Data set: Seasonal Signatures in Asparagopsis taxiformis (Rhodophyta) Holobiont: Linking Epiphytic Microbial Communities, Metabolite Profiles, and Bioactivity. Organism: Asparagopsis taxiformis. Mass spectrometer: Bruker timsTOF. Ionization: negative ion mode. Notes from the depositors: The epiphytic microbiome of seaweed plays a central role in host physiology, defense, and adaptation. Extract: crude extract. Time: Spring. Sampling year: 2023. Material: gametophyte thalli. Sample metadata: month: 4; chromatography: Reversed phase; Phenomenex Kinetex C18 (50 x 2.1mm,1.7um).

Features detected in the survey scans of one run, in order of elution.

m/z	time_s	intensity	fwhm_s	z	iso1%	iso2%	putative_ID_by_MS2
412.3442	527	9.6e3	7	-	-	-
534.3036	528	1.9e4	6	1	29	-
351.2913	528	9.6e3	7	-	-	-
267.2337	530	2.9e4	10	1	19	-
479.3210	531	6.7e3	5	-	-	-
350.3073	531	5.0e3	10	-	-	-
305.2498	532	7.1e3	6	-	-	-
428.3391	532	3.4e3	10	-	-	-
491.3217	536	3.4e3	6	-	-	-
785.4528	537	4.8e3	5	-	-	-
549.3842	538	9.0e3	7	-	-	-
242.1770	538	6.5e3	9	-	-	-
345.0722	538	3.7e3	8	-	-	-
467.2327	538	3.6e3	68	-	-	-
255.2336	539	1.9e6	7	1	17	2
329.2891	539	6.5e4	62	1	27	-
585.5296	539	3.1e4	7	1	42	10
323.2212	539	6.0e3	7	-	-	-
729.6266	539	5.0e3	8	1	69	-
561.4391	539	4.6e3	7	1	52	-
295.2261	539	4.4e3	7	-	-	-
337.2370	539	3.3e3	5	-	-	-
493.3367	541	6.3e3	5	-	-	-
479.3299	543	3.5e3	8	-	-	-
443.2430	546	2.9e4	57	1	33	-
355.0574	546	2.8e4	24	1	19	-
381.3746	547	1.2e4	38	1	30	-
214.1455	547	3.7e3	9	-	-	-
563.4001	549	1.3e4	8	1	30	-
331.0575	550	3.6e3	6	-	-	-
983.4074	550	3.1e3	8	-	-	-
281.2495	551	4.3e5	7	1	20	2
611.5451	551	8.9e3	7	1	49	-
357.0727	551	5.4e3	13	-	-	-
604.4260	551	3.4e3	6	-	-	-
737.4529	553	1.1e5	6	1	39	12
869.5107	553	5.4e3	9	1	51	-
695.3129	556	2.5e4	7	1	42	-
295.2651	556	1.4e4	10	1	25	-
681.2979	556	1.4e4	7	-	-	-
763.4682	556	1.3e4	7	1	48	-
658.2788	560	2.5e4	17	1	32	6
672.2943	560	1.6e4	15	1	32	-
845.3939	560	4.6e3	7	-	-	-
407.2663	561	8.3e4	61	1	30	10
269.2495	561	7.0e4	17	1	20	2
467.2876	561	2.2e4	59	-	-	-
445.2405	561	1.3e4	56	1	32	-
545.4586	561	9.2e3	49	1	40	-
587.3405	561	6.3e3	42	-	-	-
589.4164	561	4.9e3	8	-	-	-
488.2580	561	3.2e3	15	1	47	-
577.4157	563	7.7e3	12	1	42	-
367.3590	563	5.9e3	24	1	32	-
997.4238	563	3.6e3	8	1	57	-
307.2655	564	1.3e4	8	-	-	-
516.2894	564	7.1e3	24	1	33	-
839.4999	566	1.6e5	7	1	48	18
700.3258	566	3.6e4	22	1	34	6
468.2900	566	6.9e3	58	-	-	-
687.3136	568	2.6e4	22	-	-	-
640.3045	568	5.5e3	24	1	29	-
476.2772	568	4.0e3	20	1	29	-
172.9110	568	3.9e3	32	-	-	-
676.2801	568	3.3e3	21	-	-	-
453.2718	570	2.4e4	37	1	32	-
496.2833	570	3.1e3	22	-	-	-
591.4316	571	2.1e4	7	1	33	-
479.3754	571	1.9e4	5	-	-	-
1001.3738	571	1.6e4	9	1	38	45
691.4566	571	3.1e3	7	-	-	-
686.3102	573	8.7e4	22	-	-	-
688.3168	573	5.0e3	22	-	-	-
765.4841	575	1.5e6	7	1	42	14
242.1769	575	2.3e5	14	1	14	-	C13H24NO3-
447.1202	576	3.4e3	9	-	-	-
791.4993	578	2.4e4	7	1	44	-
841.5139	578	1.2e4	9	1	51	-
239.0604	578	9.9e3	14	1	21	-
165.0413	578	4.0e3	12	-	-	-
270.2081	580	5.0e3	11	-	-	-
927.3457	580	4.0e3	9	-	-	-
157.1238	582	1.4e5	12	1	9	-
561.4207	582	7.5e3	9	-	-	-
244.1825	582	3.9e3	10	-	-	-
295.2651	585	1.1e5	9	1	21	-
658.2785	585	3.4e4	12	1	29	5
605.4474	585	3.2e3	7	-	-	-
779.4997	587	2.2e4	7	1	41	-
672.2942	587	1.6e4	12	1	29	-
328.2866	587	4.2e3	13	-	-	-
720.2954	589	7.8e3	12	1	28	-
575.4363	590	1.5e4	11	1	39	-
459.3280	590	3.7e3	15	-	-	-
839.5902	593	6.8e3	23	1	51	-
473.2837	593	3.1e3	13	-	-	-
825.5736	595	6.1e3	23	1	44	-
725.6138	595	3.2e3	75	1	44	-
693.4733	596	3.6e3	11	-	-	-
283.2650	598	6.2e5	7	1	19	2
793.5154	598	2.8e5	6	1	46	16	SQDG 32:0, C41H78O12S [M-H]-
613.5609	598	1.2e4	7	1	45	-
134.8949	599	4.2e3	101	-	-	-
819.5307	601	7.1e3	8	1	41	-
658.2788	602	4.7e4	10	1	30	5
672.2944	602	1.8e4	10	1	27	-
480.9543	602	1.5e4	8	-	-	-
714.5824	602	1.0e4	45	1	47	41
741.5176	602	7.6e3	14	1	45	-
612.2734	602	4.1e3	7	-	-	-
488.2585	602	4.0e3	10	-	-	-
309.2809	604	2.2e4	9	1	21	-
719.4884	604	6.0e3	8	-	-	-
332.2971	604	3.4e3	19	-	-	-
678.6053	606	9.7e3	65	1	53	-
441.2636	606	4.7e3	43	1	32	-
738.6268	606	4.2e3	58	-	-	-
626.2726	608	1.0e4	14	1	37	-
724.6109	608	6.7e3	66	-	-	-
162.9827	608	5.6e3	7	-	-	-
686.3099	610	6.6e4	18	1	29	6
700.3253	610	2.3e4	18	1	35	-
341.0052	613	5.2e3	8	-	-	-
451.2940	615	9.5e3	117	1	30	-
456.2751	615	8.7e3	7	-	-	-
405.2871	615	5.5e3	81	1	36	-
827.5544	616	4.2e3	9	-	-	-
886.6639	620	8.1e3	22	1	58	18
840.6583	620	7.5e3	22	1	56	21
876.6345	620	5.9e3	22	1	55	44
720.2953	622	7.7e3	9	-	-	-
900.6793	622	6.7e3	24	1	54	-
270.2081	622	6.1e3	7	-	-	-
375.2945	623	8.2e4	72	1	28	7
459.3279	623	8.3e3	7	1	45	-
389.3101	625	1.4e5	69	1	27	6
821.5462	625	1.8e4	7	1	47	18
406.2791	625	8.2e3	5	-	-	-
326.2710	625	6.0e3	14	1	29	-
787.5588	627	3.5e3	57	-	-	-
832.3257	629	4.9e3	29	1	42	-
818.3099	629	4.4e3	31	-	-	-
297.2811	630	6.9e3	7	-	-	-
216.8334	630	5.6e3	73	-	-	-
218.8315	630	3.2e3	55	-	-	-
699.4240	632	7.1e3	7	-	-	-
927.4717	632	3.4e3	11	1	49	-
607.4597	634	6.1e3	18	1	42	-
625.5061	634	3.2e3	33	-	-	-
329.2892	636	1.1e5	52	1	26	5
621.4777	636	3.5e3	28	1	38	-
351.2039	636	3.4e3	125	-	-	-
865.4656	638	4.5e3	9	1	56	74
411.2915	640	3.4e4	11	1	32	-
839.5905	640	5.7e3	22	1	44	26
825.5740	640	5.3e3	38	1	54	-
365.2858	642	1.6e5	11	1	29	5
425.3072	642	9.4e3	9	1	26	-
734.3113	642	8.5e3	13	1	26	-
328.2867	642	7.4e3	11	-	-	-
710.2662	642	6.4e3	15	1	29	40
721.2999	642	4.9e3	21	1	29	-
653.5382	642	4.4e3	48	1	52	-
112.9859	644	4.8e4	11	-	-	-
668.3195	644	1.4e4	17	1	34	-
864.5231	644	9.3e3	42	1	51	20
682.3349	644	6.5e3	17	1	36	-
509.2625	644	4.4e3	126	-	-	-
419.1523	644	4.4e3	42	1	32	50
614.3596	644	3.6e3	54	-	-	-
623.4548	644	3.2e3	24	-	-	-
479.3061	644	3.1e3	65	-	-	-
718.3163	645	7.2e5	17	1	33	6
704.3007	645	6.2e5	19	1	29	5
312.2918	645	2.0e5	19	1	20	3
769.5488	645	1.1e5	17	1	44	12
694.2720	645	1.1e5	17	1	30	38
533.3532	645	5.4e4	58	1	42	-
587.3407	645	4.2e4	39	1	41	46
423.0285	645	3.4e4	17	1	11	-
551.3640	645	2.0e4	60	1	42	21
593.3753	645	1.9e4	53	1	50	-
409.0127	645	1.3e4	19	-	-	-
598.2766	645	1.1e4	17	1	30	-
732.2964	645	8.2e3	8	1	35	-
569.3300	645	6.7e3	31	1	42	44
597.3694	645	6.2e3	60	-	-	-
705.5812	645	5.7e3	46	1	51	41
805.5069	645	5.6e3	35	1	38	-
743.5331	645	5.2e3	11	1	46	-
708.2509	645	4.1e3	8	-	-	-
537.3939	645	3.3e3	49	1	43	47
509.3631	647	1.7e5	45	1	40	46
654.3039	647	1.5e5	8	1	29	5
677.5510	647	6.2e4	43	1	52	53
162.9829	647	4.5e4	8	-	-	-
653.4604	647	2.1e4	39	1	50	51
703.5973	647	1.6e4	53	-	-	-
534.3041	647	1.5e4	6	-	-	-
850.5074	647	1.3e4	43	1	50	20
648.3128	647	1.3e4	13	1	31	-
662.3289	647	7.7e3	11	1	38	-
821.6477	647	7.6e3	43	1	60	57
445.2405	647	6.5e3	55	1	33	-
578.2699	647	4.4e3	19	-	-	-
638.2886	647	3.7e3	17	1	40	-
515.2826	647	3.5e3	48	-	-	-
647.3071	647	3.3e3	47	-	-	-
485.2723	647	3.1e3	70	-	-	-
126.9053	649	2.1e5	375	-	-	-
713.4390	649	1.6e4	9	1	44	-
443.2432	649	1.4e4	73	-	-	-
931.4222	649	1.3e4	13	1	53	46
721.5034	649	8.2e3	11	1	51	40
403.3255	649	3.4e3	83	-	-	-
501.4166	649	3.2e3	59	-	-	-
326.2710	651	2.4e4	11	1	24	-
840.4789	651	1.3e4	42	1	51	46
747.5197	651	1.0e4	9	1	45	-
535.3533	651	1.0e4	56	-	-	-
736.2906	651	7.9e3	11	1	36	-
935.4101	651	6.1e3	7	-	-	-
726.2613	651	6.1e3	11	-	-	-
344.2813	651	5.2e3	11	1	36	-
172.9110	651	4.5e3	7	-	-	-
801.5740	651	3.4e3	58	1	58	-
773.5354	653	2.1e4	11	1	50	14	C42H79O10P [M-H]-
611.3308	653	1.0e4	58	1	50	28
804.5019	653	9.7e3	41	-	-	-
704.5963	653	5.9e3	48	-	-	-
701.5431	653	4.3e3	47	1	67	-
795.5639	653	3.3e3	21	1	48	-
336.3280	655	1.4e5	7	1	25	-
239.0784	655	2.9e4	82	1	18	12
785.6710	655	2.8e4	58	1	63	-
641.5744	655	2.7e4	46	1	51	21
535.4088	655	1.9e4	60	1	27	-
396.3494	655	1.3e4	7	-	-	-
681.4135	655	6.3e3	9	-	-	-
692.2653	655	5.9e3	5	-	-	-
716.6052	655	5.7e3	60	-	-	-
172.9584	655	5.3e3	34	-	-	-
232.9253	655	4.8e3	9	-	-	-
382.3336	655	4.1e3	7	-	-	-
639.5221	655	3.8e3	44	-	-	-
467.2331	655	3.8e3	55	1	35	-
484.3067	657	8.2e4	7	1	29	5
365.1651	657	1.3e4	80	-	-	-
547.4231	657	7.0e3	90	1	44	-
359.0157	657	6.3e3	9	-	-	-
761.5802	657	5.7e3	73	1	76	53
536.3543	657	3.3e3	57	-	-	-
657.3357	657	3.2e3	52	-	-	-
462.3597	658	2.1e4	7	1	29	-
867.5284	658	1.3e4	8	1	50	17
116.9288	658	1.2e4	79	-	-	-
881.5435	658	1.1e4	6	1	51	-
857.4984	658	6.1e3	5	-	-	-
525.3116	658	3.6e3	83	-	-	-
533.4074	660	1.4e5	59	1	42	-
380.7151	660	9.0e3	44	-	-	-
161.1007	660	6.0e3	49	-	-	-
549.3848	660	4.5e3	86	1	55	-
595.3782	660	4.0e3	67	-	-	-
473.3861	661	2.3e5	68	1	37	12
701.5954	661	6.8e4	51	1	54	-
449.2954	661	4.4e4	110	1	37	-
305.1983	661	4.0e4	78	1	24	10
579.3587	661	3.1e4	78	-	-	-
677.4506	661	7.8e3	48	1	55	-
581.3592	661	5.9e3	80	-	-	-
417.3416	661	5.1e3	60	-	-	-
182.9892	661	4.7e3	122	-	-	-
552.4648	661	4.7e3	9	1	40	-
172.8434	661	3.6e3	59	-	-	-
221.0676	661	3.3e3	72	-	-	-
519.3917	663	3.2e5	100	1	40	13
687.5799	663	1.3e5	69	1	54	22
617.4836	663	7.7e4	78	1	53	21
831.6766	663	9.7e3	69	1	69	33
787.6738	663	7.7e3	61	-	-	-
663.4892	663	6.6e3	90	1	52	-
723.4557	663	4.7e3	66	1	53	-
729.6268	663	4.7e3	49	-	-	-
366.1665	663	4.0e3	81	-	-	-
493.3909	664	1.1e4	7	1	37	-
479.3754	664	5.7e3	6	-	-	-
726.6257	664	4.1e3	50	1	55	-
759.6190	664	4.0e3	59	-	-	-
282.2812	666	2.8e4	9	1	23	-
580.3609	666	1.3e4	89	-	-	-
715.6104	666	8.8e3	63	-	-	-
672.2756	666	7.0e3	7	1	36	-
496.2831	666	5.4e3	10	-	-	-
680.6204	666	5.4e3	46	-	-	-
686.3101	667	3.3e5	10	1	29	5
700.3258	667	1.2e5	10	1	32	6
676.2807	667	3.1e4	10	1	30	32
516.2890	667	1.2e4	10	1	33	-
720.2964	667	9.4e3	17	-	-	-
640.3019	667	8.7e3	11	1	27	-
476.2768	667	6.9e3	10	1	25	-
620.4853	667	5.3e3	76	-	-	-
703.3010	667	3.4e3	10	-	-	-
311.2967	669	2.4e4	7	-	-	-
692.2654	669	6.1e3	7	-	-	-
391.0220	669	3.6e3	10	-	-	-
127.0017	669	3.2e3	56	-	-	-
648.3129	670	1.1e4	9	-	-	-
564.3459	670	6.5e3	5	-	-	-
662.3290	670	5.1e3	9	1	40	-
841.5317	670	3.3e3	5	-	-	-
337.3122	671	1.9e4	7	1	22	-
434.3098	673	6.6e4	6	1	27	-
343.0207	673	9.3e3	7	-	-	-
367.3008	673	3.9e3	26	-	-	-
139.0217	673	3.4e3	6	-	-	-
483.3264	678	6.4e3	5	-	-	-
481.3331	678	4.2e3	7	-	-	-
640.2893	679	4.2e3	7	-	-	-
473.2969	679	3.8e3	6	-	-	-
483.3491	681	1.2e4	6	1	33	-
460.3437	681	1.1e4	6	1	35	-
185.0613	681	4.3e3	5	-	-	-
690.2848	686	9.9e4	12	1	32	6
676.2709	686	5.7e4	13	1	30	-
284.2604	686	3.2e4	13	1	20	-
298.2397	686	5.1e3	7	-	-	-
666.2408	687	1.1e4	12	1	28	38
423.0283	687	8.2e3	12	-	-	-
430.1621	691	9.4e3	8	1	21	-
282.2810	691	9.3e3	13	1	20	-
483.3257	691	6.2e3	9	-	-	-
666.3039	691	3.9e3	13	-	-	-
686.3101	692	9.4e4	13	1	31	6
497.3412	692	8.4e3	9	1	37	38
678.2788	692	6.5e3	16	-	-	-
700.3256	694	5.1e4	18	1	35	6
680.3194	694	6.2e3	17	1	36	-
640.3040	694	4.4e3	18	1	31	-
516.2896	695	9.0e3	19	1	26	-
476.2768	696	4.8e3	16	1	34	-
496.2831	696	4.0e3	16	-	-	-
154.9478	697	4.3e3	60	-	-	-
997.6120	697	3.4e3	13	1	57	-
237.9165	698	5.6e3	14	-	-	-
376.8573	700	3.8e3	11	-	-	-
236.9169	701	3.2e4	15	-	-	-
318.8860	701	4.2e3	9	-	-	-
240.9089	701	4.0e3	13	-	-	-
176.9499	701	3.6e3	18	-	-	-
238.9129	702	1.7e4	13	-	-	-
178.9456	702	5.2e3	11	-	-	-
239.9126	702	3.2e3	12	-	-	-
246.8988	711	5.7e3	19	-	-	-
118.9520	713	6.3e3	19	-	-	-
286.8914	713	4.3e3	21	-	-	-
352.8635	716	5.5e3	23	-	-	-
392.8573	716	4.1e3	25	-	-	-
824.7269	725	7.4e3	26	-	-	-
416.8430	726	6.4e3	44	-	-	-
440.8615	727	1.8e4	33	-	-	-
384.8774	727	4.3e3	38	-	-	-
506.8336	729	1.2e4	31	-	-	-
632.7954	729	5.4e3	23	-	-	-
665.7816	729	5.2e3	23	-	-	-
355.8744	729	3.1e3	29	-	-	-
738.7588	729	3.1e3	21	-	-	-
546.8265	730	5.6e3	31	-	-	-
350.8713	730	5.3e3	49	-	-	-
162.9605	730	4.8e3	50	-	-	-
587.8006	730	3.2e3	28	-	-	-
334.8971	731	3.6e4	41	1	5	-
100.9859	731	1.7e4	45	-	-	-
612.7988	731	1.5e4	26	-	-	-
206.9505	731	1.5e4	53	-	-	-
367.8838	731	1.4e4	24	1	16	-
312.9152	731	1.2e4	46	-	-	-
620.7866	731	3.7e3	23	-	-	-
522.8075	731	3.2e3	34	-	-	-
294.9047	732	2.8e4	42	-	-	-
228.9325	732	2.5e4	51	-	-	-
144.9758	732	2.3e4	41	-	-	-
347.8875	732	1.5e4	26	1	11	-
559.8169	732	5.2e3	24	-	-	-
685.7776	732	4.1e3	21	-	-	-
640.7830	732	4.0e3	30	-	-	-
400.8691	733	4.7e4	33	1	9	4
188.9398	733	3.7e4	56	-	-	-
117.9289	733	4.7e3	50	-	-	-
408.8566	733	4.7e3	29	-	-	-
375.8710	733	4.4e3	29	-	-	-
673.7682	733	3.3e3	22	-	-	-
116.9287	734	3.6e4	54	-	-	-
579.8132	734	6.3e3	24	-	-	-
456.8358	734	4.5e3	37	-	-	-
417.8620	735	4.3e3	37	-	-	-
140.9784	735	3.8e3	53	-	-	-
416.9001	735	3.4e3	38	-	-	-
718.7635	736	6.5e3	24	-	-	-
